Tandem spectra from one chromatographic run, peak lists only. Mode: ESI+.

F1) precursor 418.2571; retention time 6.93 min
{109.1032 : 11; 125.0968 : 9; 154.8882 : 9; 161.1345 : 11; 192.1133 : 10; 221.1054 : 9; 222.1075 : 14; 241.1919 : 11; 267.1752 : 9; 269.1872 : 10; 287.1976 : 16; 293.1409 : 8; 311.0746 : 9; 330.2431 : 28; 358.2359 : 100; 359.2370 : 33; 360.2512 : 10; 418.2587 : 54}

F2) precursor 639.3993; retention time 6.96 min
{104.1105 : 21; 105.1160 : 20; 243.1424 : 23; 283.1352 : 24; 288.9196 : 20; 309.1184 : 29; 322.1955 : 23; 330.7161 : 21; 337.1463 : 38; 338.1592 : 26; 340.1508 : 34; 373.2337 : 30; 453.1686 : 21; 453.3678 : 21; 547.3461 : 22; 577.3303 : 20; 637.3814 : 32; 639.4028 : 100}

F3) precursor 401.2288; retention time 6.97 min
{106.0771 : 15; 107.0858 : 17; 158.1022 : 14; 173.1113 : 17; 183.0752 : 17; 193.1906 : 16; 238.9616 : 13; 270.1894 : 16; 271.1970 : 15; 289.1576 : 16; 295.0658 : 15; 310.1380 : 14; 314.1746 : 14; 341.2543 : 13; 343.0324 : 15; 372.2166 : 15; 399.3205 : 12; 401.2298 : 100}

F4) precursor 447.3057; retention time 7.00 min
{109.1009 : 4; 136.0856 : 4; 148.0815 : 4; 187.9869 : 4; 195.9192 : 5; 225.1477 : 5; 229.1971 : 4; 239.0538 : 4; 241.1631 : 4; 301.2081 : 4; 313.2654 : 5; 316.1282 : 4; 327.1747 : 4; 342.2475 : 4; 353.9921 : 4; 357.1669 : 4; 359.2566 : 11; 447.3074 : 100}

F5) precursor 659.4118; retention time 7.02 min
{121.0982 : 9; 215.1472 : 8; 248.1359 : 8; 302.1294 : 9; 311.2262 : 9; 311.2559 : 9; 329.2104 : 24; 349.0186 : 9; 351.2732 : 11; 355.2284 : 11; 357.2048 : 9; 361.1878 : 8; 371.1762 : 19; 389.1974 : 30; 390.2003 : 8; 611.8787 : 11; 657.4337 : 19; 659.4119 : 100}

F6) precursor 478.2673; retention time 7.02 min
{140.0398 : 3; 175.1255 : 3; 210.1460 : 4; 241.1478 : 2; 333.1994 : 4; 334.2084 : 2; 372.2462 : 2; 384.8546 : 2; 417.2993 : 2; 442.2938 : 100; 443.2410 : 2; 443.2982 : 24; 444.2924 : 4; 475.8179 : 2; 478.2706 : 18}

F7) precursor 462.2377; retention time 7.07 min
{97.0306 : 8; 98.9770 : 9; 120.9843 : 8; 129.0672 : 8; 137.0928 : 8; 143.0634 : 8; 205.1622 : 9; 218.1261 : 9; 295.2401 : 8; 302.2504 : 9; 309.2905 : 12; 317.2115 : 13; 332.2944 : 9; 337.2858 : 8; 402.2727 : 9; 403.2592 : 11; 460.2529 : 18; 462.2380 : 100}

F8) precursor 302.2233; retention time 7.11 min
{102.0917 : 100; 109.1021 : 21; 121.0655 : 10; 121.0999 : 10; 123.1147 : 16; 130.1257 : 11; 131.0824 : 10; 141.0663 : 9; 143.0802 : 9; 145.0988 : 15; 155.0791 : 9; 156.1491 : 10; 166.1677 : 10; 178.0453 : 13; 201.1351 : 10; 218.1657 : 15; 219.1682 : 10; 302.2242 : 62}

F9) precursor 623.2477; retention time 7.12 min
{246.2462 : 11; 318.1667 : 13; 321.2320 : 12; 324.2068 : 100; 355.2144 : 16; 421.0973 : 17; 490.2280 : 12; 545.2243 : 42; 563.2366 : 12; 573.2139 : 24; 574.2112 : 12; 577.2485 : 13; 595.2488 : 12; 605.2365 : 42; 606.2377 : 32; 621.3468 : 10; 621.4254 : 15; 623.2512 : 60}

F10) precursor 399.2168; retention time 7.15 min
{92.0676 : 13; 153.0879 : 23; 158.0002 : 24; 159.0062 : 100; 160.0198 : 24; 161.0070 : 22; 174.0527 : 13; 179.0850 : 17; 194.9389 : 14; 212.1133 : 17; 237.1684 : 17; 241.1694 : 15; 287.1206 : 16; 312.1747 : 31; 313.1490 : 13; 313.1785 : 35; 349.1711 : 14; 352.2160 : 13}

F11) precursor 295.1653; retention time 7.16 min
{97.1012 : 9; 109.1022 : 10; 110.0636 : 9; 115.0524 : 9; 119.0875 : 10; 121.0654 : 9; 121.0982 : 9; 123.0773 : 8; 125.0968 : 9; 142.0850 : 100; 143.0921 : 8; 163.1186 : 8; 164.1522 : 8; 181.1603 : 8; 223.1732 : 10; 238.1287 : 8; 240.2093 : 9; 255.1348 : 9}

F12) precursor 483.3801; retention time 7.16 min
{119.0875 : 9; 123.0464 : 8; 141.9563 : 9; 145.0939 : 9; 161.1304 : 10; 179.1036 : 9; 194.0851 : 8; 221.1316 : 9; 307.2046 : 11; 314.1465 : 8; 319.1576 : 9; 335.0550 : 9; 346.2246 : 9; 415.1798 : 8; 433.0981 : 8; 481.3123 : 11; 481.3520 : 13; 483.3803 : 100}

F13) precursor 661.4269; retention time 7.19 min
{107.0879 : 9; 243.0924 : 9; 251.1608 : 9; 273.1055 : 12; 293.2008 : 12; 318.2414 : 22; 324.3263 : 10; 344.2755 : 9; 365.1467 : 11; 367.1920 : 17; 369.1817 : 9; 369.2328 : 10; 373.1979 : 11; 390.1982 : 9; 391.2088 : 14; 634.4471 : 9; 659.2629 : 12; 661.4241 : 100}

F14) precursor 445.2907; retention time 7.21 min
{106.9562 : 8; 123.0416 : 34; 135.1008 : 8; 139.0368 : 21; 150.1278 : 10; 151.1316 : 13; 182.0990 : 7; 205.1192 : 42; 209.1240 : 7; 230.1534 : 7; 251.1735 : 7; 257.1477 : 7; 301.2122 : 100; 302.2166 : 28; 343.2220 : 10; 427.2798 : 11; 443.3295 : 21; 445.2888 : 13}

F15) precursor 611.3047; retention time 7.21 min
{146.8756 : 3; 153.0854 : 3; 163.0322 : 3; 221.1197 : 3; 310.1976 : 3; 313.1419 : 4; 315.1631 : 3; 315.2444 : 2; 317.2082 : 4; 318.1876 : 3; 318.2393 : 100; 319.1663 : 4; 319.2430 : 14; 336.2506 : 9; 337.2507 : 4; 358.1985 : 3; 405.0998 : 3; 611.3047 : 24}

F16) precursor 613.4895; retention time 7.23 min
{135.1077 : 8; 147.0831 : 8; 171.1322 : 8; 236.1549 : 8; 283.2053 : 8; 303.2061 : 8; 315.1454 : 9; 318.2389 : 100; 319.1687 : 12; 319.2397 : 30; 336.2477 : 11; 368.1998 : 8; 401.1479 : 9; 447.0418 : 11; 481.1637 : 9; 495.1447 : 10; 575.0701 : 12; 611.3027 : 19}

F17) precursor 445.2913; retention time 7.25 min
{107.0900 : 20; 116.9859 : 17; 123.0407 : 60; 139.0384 : 25; 152.0407 : 16; 169.1024 : 16; 177.1382 : 18; 199.1078 : 18; 205.1174 : 50; 240.0520 : 19; 245.1822 : 16; 301.2136 : 100; 303.2131 : 17; 309.2206 : 17; 404.2071 : 18; 443.2755 : 22; 443.3340 : 22; 445.2970 : 20}

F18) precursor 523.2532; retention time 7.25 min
{117.9998 : 3; 130.1075 : 3; 189.1677 : 3; 215.1005 : 4; 217.0782 : 3; 251.0744 : 3; 263.1826 : 3; 297.1000 : 3; 318.2480 : 4; 324.8967 : 3; 368.0968 : 4; 402.2449 : 4; 449.3508 : 3; 477.3386 : 3; 483.3009 : 6; 507.3052 : 4; 521.2628 : 3; 523.2552 : 100}

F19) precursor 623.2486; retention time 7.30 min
{214.1150 : 8; 295.1633 : 20; 335.2201 : 10; 529.2223 : 13; 531.3264 : 10; 545.2193 : 41; 546.2164 : 13; 565.2419 : 10; 565.3376 : 9; 573.2136 : 40; 574.2126 : 15; 577.2546 : 11; 591.2202 : 9; 605.2396 : 88; 606.2425 : 42; 607.2444 : 12; 621.4380 : 13; 623.2484 : 100}

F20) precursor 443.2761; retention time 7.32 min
{84.8775 : 4; 107.0892 : 5; 123.0414 : 36; 139.0373 : 10; 165.0491 : 5; 174.1008 : 18; 192.1169 : 4; 205.1237 : 8; 207.1802 : 3; 241.1546 : 9; 256.1815 : 3; 297.1893 : 3; 299.1977 : 100; 300.2002 : 27; 341.2090 : 5; 342.2110 : 4; 343.2243 : 4; 443.2825 : 8}

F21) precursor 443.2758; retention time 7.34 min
{123.0412 : 27; 139.0365 : 10; 157.0981 : 8; 174.0997 : 19; 175.1478 : 4; 192.1108 : 5; 193.1964 : 5; 205.1166 : 11; 227.1365 : 4; 235.1318 : 4; 256.1759 : 8; 299.1988 : 100; 300.2005 : 28; 301.2083 : 8; 327.1825 : 5; 342.2224 : 4; 410.2674 : 9; 411.2621 : 9}

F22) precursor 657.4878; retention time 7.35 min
{145.1012 : 13; 147.1219 : 13; 241.9678 : 17; 301.1930 : 13; 328.1985 : 13; 330.2495 : 16; 345.1926 : 12; 371.2042 : 13; 383.7783 : 15; 387.3970 : 14; 495.1309 : 16; 529.3246 : 14; 579.0437 : 13; 607.2803 : 12; 619.1061 : 25; 655.0880 : 33; 655.4203 : 63; 657.4921 : 100}

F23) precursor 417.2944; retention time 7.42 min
{137.1326 : 13; 145.1007 : 13; 161.1344 : 12; 174.0998 : 13; 207.1314 : 15; 250.1808 : 16; 265.0616 : 13; 290.1533 : 19; 341.2101 : 12; 343.2646 : 25; 353.3260 : 14; 356.2912 : 14; 375.1519 : 13; 379.3110 : 13; 398.1599 : 15; 399.2823 : 31; 400.2873 : 15; 417.2979 : 100}

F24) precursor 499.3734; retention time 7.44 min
{109.1011 : 6; 135.1193 : 9; 158.9677 : 8; 161.1319 : 6; 184.0756 : 6; 241.0767 : 6; 282.2014 : 6; 305.2438 : 6; 321.2194 : 6; 372.2561 : 10; 407.2657 : 6; 453.2488 : 6; 481.3666 : 100; 482.3683 : 47; 483.3811 : 12; 496.3470 : 12; 497.3594 : 6; 499.3749 : 28}

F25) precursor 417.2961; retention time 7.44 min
{123.1192 : 15; 129.0879 : 13; 145.0987 : 12; 147.0831 : 13; 149.0203 : 14; 151.1316 : 15; 158.9943 : 14; 159.1134 : 16; 163.1495 : 12; 173.1270 : 14; 214.9312 : 14; 221.1286 : 12; 349.1636 : 12; 359.2501 : 15; 382.3560 : 13; 399.3079 : 15; 401.1828 : 12; 417.2967 : 100}

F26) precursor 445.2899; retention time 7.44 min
{119.0856 : 17; 123.0410 : 45; 139.0345 : 25; 149.1321 : 24; 161.1346 : 17; 175.1124 : 17; 191.1799 : 46; 203.0955 : 18; 203.1750 : 33; 205.1169 : 80; 205.1910 : 26; 217.1921 : 26; 285.2184 : 17; 301.2131 : 100; 309.1120 : 16; 327.2361 : 16; 383.2633 : 16; 443.3279 : 66}

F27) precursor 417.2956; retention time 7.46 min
{125.1349 : 10; 149.0279 : 10; 170.1239 : 9; 200.9264 : 9; 221.9644 : 9; 266.2689 : 10; 274.0540 : 8; 303.2795 : 9; 343.2654 : 11; 347.1931 : 27; 348.2008 : 12; 357.1603 : 9; 358.2330 : 9; 369.2629 : 11; 397.3035 : 9; 398.3395 : 8; 400.2817 : 12; 417.2958 : 100}

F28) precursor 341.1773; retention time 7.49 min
{97.9676 : 32; 104.9992 : 13; 105.0704 : 13; 110.9748 : 22; 111.9835 : 18; 119.0856 : 18; 119.9863 : 14; 131.0905 : 19; 149.0280 : 17; 171.0362 : 19; 183.0325 : 29; 193.0583 : 20; 201.0434 : 14; 205.0458 : 24; 241.0773 : 18; 251.0952 : 32; 261.0791 : 20; 341.1793 : 100}

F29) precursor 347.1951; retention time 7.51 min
{101.9591 : 68; 115.0567 : 93; 122.1099 : 90; 141.0709 : 70; 157.0947 : 100; 165.0535 : 69; 170.1080 : 69; 175.0202 : 79; 179.1516 : 63; 195.0651 : 66; 223.0446 : 65; 224.1039 : 73; 225.0225 : 66; 263.0115 : 69; 278.1043 : 73; 279.1940 : 69; 295.2026 : 85; 303.2270 : 76}

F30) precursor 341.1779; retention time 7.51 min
{95.0880 : 14; 97.1032 : 13; 111.9874 : 32; 131.0216 : 16; 139.0079 : 13; 140.0163 : 14; 153.0214 : 14; 161.1294 : 13; 193.0542 : 21; 211.0647 : 35; 223.0656 : 13; 239.1094 : 17; 246.1007 : 17; 252.1301 : 13; 263.0986 : 18; 289.1374 : 14; 321.1695 : 14; 341.1775 : 100}

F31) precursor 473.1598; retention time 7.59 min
{107.0942 : 5; 125.0190 : 7; 137.0590 : 6; 139.0338 : 4; 145.0580 : 3; 149.0545 : 6; 163.0727 : 15; 177.0932 : 3; 189.0355 : 4; 281.1558 : 8; 334.1815 : 4; 360.2583 : 4; 377.1541 : 45; 378.1621 : 6; 379.1679 : 100; 380.1709 : 23; 381.1676 : 79; 382.1703 : 5}

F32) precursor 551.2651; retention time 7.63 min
{119.0898 : 16; 139.1090 : 11; 177.1675 : 13; 187.1042 : 11; 262.9201 : 10; 287.0906 : 11; 296.1612 : 11; 307.2014 : 11; 347.1959 : 11; 367.2272 : 11; 398.7128 : 12; 415.2766 : 11; 497.3369 : 11; 507.1893 : 11; 533.2547 : 23; 548.3013 : 11; 549.2422 : 14; 551.2678 : 100}

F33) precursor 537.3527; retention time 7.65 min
{104.1126 : 5; 120.8751 : 5; 147.1147 : 5; 149.1372 : 5; 193.0885 : 5; 197.9780 : 5; 219.0710 : 6; 221.0106 : 5; 223.0924 : 6; 294.2088 : 5; 351.1378 : 5; 450.3011 : 6; 453.2960 : 5; 477.3340 : 13; 478.3457 : 12; 479.3285 : 5; 493.3416 : 5; 537.3555 : 100}

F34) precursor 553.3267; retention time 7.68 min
{98.1040 : 12; 145.0941 : 9; 158.9694 : 9; 163.1137 : 10; 194.9347 : 9; 220.9277 : 12; 275.1521 : 12; 281.8676 : 9; 311.1978 : 9; 397.1764 : 10; 416.2029 : 10; 420.1831 : 10; 482.3613 : 9; 495.2753 : 11; 518.4833 : 10; 550.2450 : 16; 551.2641 : 23; 553.3269 : 100}

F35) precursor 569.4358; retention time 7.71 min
{158.9595 : 19; 183.1132 : 17; 184.0786 : 15; 185.0790 : 15; 226.9436 : 20; 238.1690 : 18; 247.8762 : 15; 260.0862 : 19; 299.1966 : 31; 334.8770 : 17; 392.2066 : 15; 405.2007 : 17; 431.3569 : 21; 474.3135 : 15; 513.4071 : 16; 553.2196 : 20; 566.4370 : 15; 569.4388 : 100}

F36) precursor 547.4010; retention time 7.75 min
{117.0289 : 12; 148.1179 : 13; 219.1177 : 16; 269.0351 : 13; 271.1126 : 15; 293.1769 : 43; 299.1985 : 12; 311.1880 : 100; 311.2323 : 19; 312.2023 : 15; 329.2000 : 32; 352.2307 : 13; 427.1461 : 12; 458.3642 : 12; 481.2526 : 14; 487.4131 : 17; 523.2969 : 15; 545.3996 : 52}

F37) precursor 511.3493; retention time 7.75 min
{95.0860 : 16; 109.1010 : 16; 111.0470 : 16; 120.9646 : 14; 135.1193 : 16; 153.1272 : 15; 167.1394 : 27; 171.1191 : 14; 187.1583 : 18; 235.1314 : 20; 264.9352 : 14; 344.1943 : 15; 405.3480 : 16; 446.3391 : 15; 458.2321 : 15; 503.3902 : 15; 509.3114 : 15; 511.3482 : 100}

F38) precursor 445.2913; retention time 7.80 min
{98.9931 : 20; 107.0513 : 19; 107.0902 : 31; 121.0678 : 16; 123.0423 : 26; 139.0368 : 28; 189.1242 : 16; 195.0960 : 16; 205.1212 : 31; 211.0947 : 16; 219.1301 : 16; 295.1485 : 17; 299.1989 : 22; 301.2155 : 100; 302.2202 : 25; 340.2559 : 25; 375.2286 : 28; 445.2917 : 26}

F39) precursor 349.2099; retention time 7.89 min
{94.0701 : 60; 108.1099 : 59; 131.0013 : 44; 153.0597 : 100; 166.1165 : 39; 167.1235 : 47; 179.1385 : 42; 211.0714 : 44; 221.1556 : 38; 230.1054 : 48; 238.0583 : 45; 248.1080 : 39; 270.0557 : 48; 288.1876 : 51; 321.1949 : 40; 322.3444 : 48; 344.2171 : 50; 347.1662 : 55}

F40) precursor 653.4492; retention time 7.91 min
{154.0917 : 2; 325.1443 : 2; 329.2157 : 3; 343.2001 : 3; 349.2108 : 100; 350.2146 : 20; 351.2187 : 2; 352.2534 : 3; 377.2037 : 3; 549.2611 : 3; 634.4212 : 2; 651.3425 : 3; 651.4196 : 2}

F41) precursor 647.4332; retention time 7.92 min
{171.1141 : 11; 190.0528 : 11; 279.1308 : 13; 292.1638 : 12; 342.1620 : 14; 343.1920 : 100; 344.1949 : 43; 349.2109 : 25; 361.2031 : 20; 362.1989 : 12; 362.2477 : 12; 463.3290 : 11; 486.2982 : 11; 563.2435 : 11; 583.4189 : 11; 629.5296 : 11; 645.4211 : 21; 645.4495 : 21}

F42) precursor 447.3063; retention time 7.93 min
{123.0411 : 24; 141.0378 : 17; 147.1362 : 14; 163.1440 : 15; 164.1152 : 15; 171.1385 : 22; 188.0770 : 15; 204.1874 : 17; 208.1746 : 14; 247.1912 : 19; 269.1893 : 15; 273.1712 : 15; 303.2288 : 100; 304.2309 : 27; 382.2824 : 14; 419.1656 : 17; 429.2867 : 15; 447.3073 : 21}

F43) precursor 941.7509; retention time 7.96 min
{310.0049 : 3; 373.2079 : 3; 376.0314 : 3; 439.2536 : 3; 447.7616 : 3; 481.3617 : 23; 482.3640 : 6; 483.2948 : 7; 483.3820 : 100; 484.3840 : 33; 485.3816 : 11; 487.4925 : 3; 508.2782 : 3; 550.1988 : 3; 571.1491 : 4; 620.3702 : 3; 659.2184 : 3; 941.7631 : 4}

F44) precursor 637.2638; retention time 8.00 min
{158.9655 : 11; 226.9510 : 18; 349.2320 : 13; 543.3395 : 10; 559.2333 : 75; 560.2369 : 67; 587.2317 : 15; 588.2404 : 10; 591.2371 : 10; 609.2674 : 12; 619.2562 : 100; 620.2616 : 40; 621.2689 : 16; 634.3060 : 10; 635.2673 : 16; 635.3376 : 17; 635.3940 : 10; 637.2695 : 41}

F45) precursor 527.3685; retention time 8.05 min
{113.0991 : 7; 161.0992 : 8; 179.1090 : 5; 200.0638 : 7; 210.0575 : 6; 305.9153 : 8; 325.2098 : 9; 334.9239 : 5; 353.3037 : 6; 359.2615 : 6; 364.2467 : 5; 397.3346 : 5; 455.3019 : 6; 469.0440 : 5; 512.0183 : 5; 524.3314 : 6; 525.2204 : 7; 527.3712 : 100}

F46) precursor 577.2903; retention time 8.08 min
{102.1301 : 19; 123.1216 : 16; 139.0315 : 16; 160.0880 : 15; 172.0855 : 16; 173.0907 : 15; 216.9319 : 16; 226.9447 : 17; 294.1542 : 16; 307.1299 : 100; 309.1160 : 17; 309.1434 : 21; 311.2646 : 15; 319.1829 : 15; 343.1988 : 20; 387.2130 : 15; 439.1709 : 17; 571.3546 : 15}

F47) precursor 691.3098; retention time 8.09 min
{147.0858 : 5; 226.9490 : 5; 231.1269 : 5; 288.1909 : 5; 334.9061 : 5; 356.9116 : 5; 363.0538 : 6; 370.1697 : 5; 379.2187 : 6; 412.2294 : 5; 474.3047 : 5; 483.3409 : 5; 574.2504 : 5; 598.1324 : 6; 623.2661 : 8; 624.2485 : 4; 625.2682 : 4; 691.3157 : 100}

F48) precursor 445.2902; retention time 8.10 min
{111.1143 : 15; 123.0360 : 29; 158.9608 : 14; 159.1175 : 14; 161.1319 : 14; 172.0867 : 19; 175.1416 : 35; 205.1183 : 24; 209.1272 : 18; 210.1789 : 15; 219.1741 : 15; 247.2060 : 15; 272.1923 : 16; 289.2155 : 14; 291.2498 : 17; 301.2127 : 100; 309.2726 : 18; 327.1466 : 17}

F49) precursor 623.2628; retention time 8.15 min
{121.1093 : 28; 158.9635 : 19; 164.9171 : 19; 189.0995 : 18; 200.9581 : 26; 270.9755 : 20; 271.1360 : 21; 316.1607 : 21; 351.2242 : 37; 353.3640 : 18; 452.1781 : 23; 485.1656 : 23; 503.3083 : 59; 547.3445 : 18; 563.2678 : 17; 591.2910 : 18; 621.3321 : 20; 623.2661 : 100}

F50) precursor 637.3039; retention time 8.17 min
{147.1152 : 4; 239.0465 : 4; 295.1089 : 5; 337.0247 : 9; 338.0333 : 4; 393.0879 : 17; 394.0867 : 5; 449.1455 : 4; 525.1804 : 33; 526.1857 : 7; 551.2691 : 6; 552.2748 : 22; 553.2786 : 7; 561.2396 : 4; 581.2453 : 100; 582.2477 : 46; 583.2439 : 7; 637.3078 : 43}

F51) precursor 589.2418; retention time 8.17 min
{149.1299 : 11; 151.0707 : 17; 189.1707 : 12; 215.1037 : 11; 318.8772 : 12; 341.0969 : 11; 367.0823 : 12; 377.0397 : 13; 471.2194 : 10; 481.3694 : 11; 489.2393 : 13; 491.3369 : 12; 507.3194 : 10; 530.2217 : 12; 531.4010 : 10; 533.2539 : 18; 575.2706 : 10; 589.2449 : 100}

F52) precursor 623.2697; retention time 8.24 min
{136.1112 : 20; 151.1487 : 15; 164.9222 : 18; 200.9513 : 15; 226.9500 : 28; 257.1062 : 17; 262.9275 : 18; 267.1198 : 16; 282.8905 : 18; 324.1221 : 15; 419.1958 : 17; 503.3119 : 25; 547.2570 : 16; 547.3242 : 28; 591.2575 : 39; 592.2679 : 21; 621.2667 : 19; 623.2704 : 100}

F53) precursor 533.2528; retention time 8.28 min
{142.9350 : 11; 193.1160 : 9; 249.1685 : 9; 263.9193 : 10; 344.2575 : 11; 419.2859 : 10; 443.3344 : 11; 466.3972 : 9; 470.1934 : 15; 487.2600 : 11; 502.2217 : 9; 505.2614 : 17; 515.2445 : 96; 515.4236 : 9; 516.2531 : 21; 531.2281 : 11; 531.2751 : 10; 533.2536 : 100}

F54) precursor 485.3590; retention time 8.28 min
{133.1028 : 12; 148.1181 : 8; 193.1243 : 8; 197.1275 : 7; 203.0276 : 9; 284.2984 : 7; 293.1445 : 8; 295.1823 : 8; 313.1597 : 8; 315.1987 : 7; 419.2899 : 9; 423.1907 : 7; 442.5176 : 9; 454.4999 : 10; 464.3365 : 8; 481.1554 : 7; 483.3931 : 8; 485.3591 : 100}

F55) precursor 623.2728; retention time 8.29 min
{121.0983 : 18; 142.9368 : 25; 150.1230 : 17; 261.1912 : 20; 293.1445 : 24; 323.1594 : 18; 343.2121 : 17; 345.8286 : 17; 355.2668 : 16; 369.2392 : 31; 373.3005 : 18; 449.3046 : 17; 503.3191 : 48; 504.3200 : 23; 531.2427 : 18; 621.2745 : 58; 621.3888 : 39; 623.2726 : 100}

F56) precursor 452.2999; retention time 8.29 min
{95.0822 : 20; 149.1152 : 20; 174.9308 : 19; 183.1049 : 25; 209.0752 : 18; 235.0951 : 19; 288.0353 : 19; 294.3008 : 21; 301.2136 : 36; 316.2525 : 20; 323.2257 : 17; 341.2473 : 19; 345.2145 : 18; 348.2942 : 18; 381.1993 : 18; 450.2290 : 17; 450.3020 : 100; 452.3015 : 25}

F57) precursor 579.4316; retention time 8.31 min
{123.0398 : 7; 161.0588 : 7; 168.0741 : 7; 197.0716 : 8; 201.0164 : 9; 209.1299 : 9; 220.9306 : 9; 242.1906 : 9; 301.2106 : 100; 301.2492 : 10; 302.2196 : 10; 318.1914 : 9; 417.2020 : 15; 419.3935 : 8; 431.1871 : 9; 467.3605 : 9; 496.3030 : 9; 577.4255 : 8}

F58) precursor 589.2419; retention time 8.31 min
{130.0758 : 9; 295.1923 : 13; 314.2560 : 10; 315.2411 : 10; 331.2129 : 12; 337.7673 : 9; 410.2113 : 11; 452.3175 : 13; 485.2249 : 11; 511.2398 : 11; 513.2292 : 10; 527.2043 : 12; 529.2203 : 10; 530.2205 : 10; 543.2228 : 11; 546.2379 : 10; 587.2300 : 72; 589.2449 : 100}

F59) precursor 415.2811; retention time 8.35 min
{95.0851 : 12; 109.0991 : 5; 123.0417 : 83; 124.0131 : 5; 125.0211 : 100; 126.0234 : 5; 127.0254 : 6; 137.1329 : 30; 138.1328 : 5; 148.0891 : 4; 150.1279 : 5; 152.0752 : 6; 194.9374 : 5; 205.1200 : 59; 206.1210 : 8; 219.2182 : 5; 285.2184 : 56; 341.2426 : 9}

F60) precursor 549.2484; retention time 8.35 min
{108.9495 : 13; 117.9999 : 24; 209.1213 : 14; 249.1310 : 12; 367.2843 : 14; 422.2292 : 11; 425.9753 : 12; 436.7801 : 13; 437.2618 : 13; 476.2151 : 22; 477.2276 : 29; 477.2664 : 12; 489.2347 : 16; 503.2446 : 39; 504.2489 : 23; 521.2590 : 64; 522.2621 : 17; 549.2483 : 100}

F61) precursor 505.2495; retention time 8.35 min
{103.0126 : 44; 116.9925 : 13; 118.0016 : 42; 119.0072 : 18; 123.0398 : 13; 135.0593 : 15; 147.0023 : 100; 148.0029 : 12; 181.0560 : 13; 185.9870 : 22; 353.3078 : 14; 359.2354 : 13; 371.2872 : 12; 397.2715 : 13; 437.2684 : 26; 437.3417 : 12; 438.2645 : 26; 503.3643 : 24}

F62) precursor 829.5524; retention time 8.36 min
{117.9977 : 9; 147.0026 : 16; 158.9568 : 9; 218.0502 : 12; 226.9534 : 12; 274.9639 : 9; 337.2044 : 9; 356.9043 : 9; 415.3222 : 13; 420.8809 : 9; 437.2632 : 100; 438.2645 : 24; 439.2834 : 9; 483.3845 : 12; 515.3205 : 9; 691.2559 : 10; 724.2993 : 9; 743.5248 : 10}

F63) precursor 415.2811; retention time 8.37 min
{96.0921 : 10; 122.0992 : 10; 123.0412 : 100; 124.0435 : 18; 125.0210 : 77; 129.9942 : 10; 138.1413 : 10; 152.0802 : 11; 197.0814 : 9; 205.1198 : 41; 205.8250 : 11; 285.2157 : 41; 286.2167 : 15; 287.7993 : 10; 327.2346 : 10; 341.2293 : 10; 341.2573 : 12; 389.2400 : 19}

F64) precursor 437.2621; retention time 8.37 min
{103.0127 : 37; 118.0010 : 100; 119.0041 : 17; 132.0444 : 17; 147.0025 : 71; 148.0093 : 21; 149.0993 : 22; 176.0304 : 16; 195.1210 : 15; 243.0899 : 12; 244.0901 : 13; 250.1622 : 14; 301.2108 : 13; 352.2577 : 18; 376.2831 : 16; 379.3158 : 16; 409.3295 : 13; 435.2345 : 14}

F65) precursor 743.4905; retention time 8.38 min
{133.0846 : 8; 147.0086 : 10; 295.1074 : 7; 327.2260 : 8; 336.9272 : 8; 395.1999 : 8; 411.1475 : 12; 415.2820 : 9; 446.7062 : 10; 453.2115 : 8; 465.2982 : 8; 492.8779 : 10; 503.2888 : 8; 507.2210 : 9; 525.1620 : 7; 677.4985 : 8; 741.5677 : 8; 743.4990 : 100}

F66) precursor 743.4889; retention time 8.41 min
{109.1013 : 18; 200.9482 : 24; 281.1497 : 16; 327.2270 : 28; 328.2418 : 15; 336.9340 : 19; 346.2399 : 15; 398.3404 : 13; 399.3648 : 16; 408.3073 : 15; 413.2686 : 17; 415.2803 : 13; 437.2546 : 21; 449.2038 : 17; 472.9058 : 16; 626.7870 : 15; 675.4448 : 14; 743.4964 : 100}

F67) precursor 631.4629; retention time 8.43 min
{125.1035 : 3; 135.1125 : 3; 197.0995 : 4; 293.1493 : 6; 307.1035 : 3; 315.1893 : 3; 327.2271 : 100; 328.2295 : 20; 329.2333 : 4; 335.7476 : 3; 341.2588 : 5; 347.2571 : 14; 349.2047 : 4; 359.2143 : 5; 368.2535 : 4; 548.3455 : 3; 628.5764 : 3; 631.4672 : 5}

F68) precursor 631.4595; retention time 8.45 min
{150.1352 : 20; 151.1489 : 27; 158.9657 : 19; 198.1291 : 22; 221.1436 : 19; 224.1011 : 24; 226.9509 : 23; 321.2125 : 18; 327.2264 : 100; 328.2303 : 45; 341.2216 : 19; 349.2122 : 19; 359.2138 : 21; 360.2318 : 18; 362.9289 : 18; 384.2304 : 17; 405.7412 : 22; 489.2917 : 22}

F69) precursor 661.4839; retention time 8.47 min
{123.1194 : 12; 133.1007 : 10; 135.0780 : 9; 145.0989 : 8; 157.1031 : 9; 158.9645 : 9; 159.1126 : 10; 161.0944 : 10; 226.9480 : 9; 235.1503 : 16; 251.1834 : 9; 328.2326 : 8; 329.2198 : 9; 382.3104 : 9; 386.2152 : 9; 457.1773 : 8; 591.2187 : 9; 661.4899 : 100}

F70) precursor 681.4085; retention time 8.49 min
{207.1376 : 17; 226.9530 : 19; 246.1247 : 17; 261.1851 : 19; 312.2416 : 18; 325.2166 : 18; 345.0782 : 20; 345.2298 : 21; 363.2377 : 18; 377.2448 : 17; 388.1497 : 20; 420.9466 : 18; 439.1294 : 17; 474.8686 : 20; 589.3331 : 21; 607.1091 : 18; 637.4047 : 17; 681.4146 : 100}

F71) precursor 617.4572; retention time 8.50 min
{149.1324 : 10; 153.0931 : 17; 161.1297 : 11; 172.0868 : 10; 200.9518 : 10; 232.0963 : 10; 240.1511 : 11; 261.1948 : 10; 288.9214 : 9; 328.2456 : 11; 368.8768 : 9; 472.3090 : 10; 481.3755 : 13; 493.2624 : 9; 531.4930 : 11; 599.3714 : 9; 615.4541 : 10; 617.4581 : 100}

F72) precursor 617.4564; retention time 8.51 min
{137.0628 : 16; 158.9645 : 26; 184.0773 : 17; 226.9461 : 17; 236.1615 : 15; 305.2339 : 15; 323.2313 : 14; 343.1953 : 15; 346.2103 : 14; 347.2257 : 14; 483.1792 : 15; 483.3892 : 15; 519.2905 : 16; 535.3508 : 15; 537.3111 : 16; 541.2920 : 15; 613.2194 : 16; 617.4626 : 100}

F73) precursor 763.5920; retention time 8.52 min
{97.0661 : 16; 106.0732 : 15; 158.9695 : 19; 184.0744 : 18; 200.9522 : 24; 226.9517 : 34; 235.1289 : 18; 238.1106 : 21; 245.0833 : 16; 336.9343 : 19; 375.9472 : 20; 386.2347 : 21; 440.9036 : 30; 461.3826 : 18; 491.2400 : 19; 558.8698 : 16; 761.5975 : 17; 763.6014 : 100}

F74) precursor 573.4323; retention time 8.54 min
{142.9352 : 13; 166.0884 : 18; 174.9521 : 11; 175.1496 : 12; 226.9488 : 16; 244.9303 : 12; 292.1779 : 15; 310.9312 : 17; 372.2673 : 15; 374.9061 : 15; 388.2909 : 12; 428.2255 : 13; 461.3656 : 15; 507.3285 : 11; 517.1251 : 12; 558.4371 : 13; 571.2834 : 11; 573.4335 : 100}

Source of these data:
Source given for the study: Scleractinia
Mass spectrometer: maXis
Preparation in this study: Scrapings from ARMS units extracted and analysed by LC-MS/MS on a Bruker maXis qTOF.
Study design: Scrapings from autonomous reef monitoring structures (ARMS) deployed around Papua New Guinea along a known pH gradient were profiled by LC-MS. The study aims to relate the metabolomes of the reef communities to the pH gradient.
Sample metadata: material: ARMS unit scrapings; method: maXis qTOF LC-MS; setting: coral reef with pH gradient, Papua New Guinea
Dataset: Papua New Guinea pH gradient ARMS
